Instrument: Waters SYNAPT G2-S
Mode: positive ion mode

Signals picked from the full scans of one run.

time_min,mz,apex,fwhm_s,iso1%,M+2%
5.40,208.944,6.4e2,73,-,-
5.40,201.956,5.2e2,69,-,-
5.40,250.899,4.5e2,48,-,-
5.40,477.169,4.4e2,36,-,-
5.48,125.987,1.0e3,126,-,-
5.48,209.928,3.2e2,45,-,-
5.54,219.061,4.9e3,17,-,-
5.54,213.128,2.4e3,20,-,-
5.54,318.055,2.2e3,28,-,-
5.54,440.167,2.2e3,20,-,-
5.54,227.109,1.7e3,20,-,-
5.54,269.118,1.2e3,32,-,-
5.54,181.072,8.5e2,89,-,-
5.62,425.141,4.1e3,20,-,-
5.62,401.178,2.6e3,17,-,-
5.62,405.174,5.6e2,45,-,-
5.67,171.117,5.1e3,17,-,-
5.67,377.090,5.0e3,20,-,-
5.67,283.133,4.9e3,17,-,-
5.67,452.076,4.7e3,17,-,-
5.67,265.122,4.4e3,17,-,-
5.67,359.080,4.0e3,20,-,-
5.67,225.128,3.7e3,20,-,-
5.67,172.977,3.7e3,20,-,-
5.67,309.112,3.4e3,13,-,-
5.67,237.128,3.0e3,17,-,-
5.67,407.131,2.9e3,25,-,-
5.67,341.138,2.7e3,29,-,-
5.67,255.138,2.3e3,24,-,-
5.67,197.132,1.9e3,20,-,-
5.67,409.021,1.8e3,25,-,-
5.67,425.118,1.6e3,13,-,-
5.67,211.112,1.5e3,28,-,-
5.67,385.124,1.5e3,17,-,-
5.67,126.948,1.4e3,24,-,-
5.67,167.974,1.1e3,29,-,-
5.67,195.084,7.6e2,25,-,-
5.67,361.162,4.4e2,28,-,-
5.75,452.191,2.8e3,29,-,-
5.75,345.189,2.1e3,15,-,-
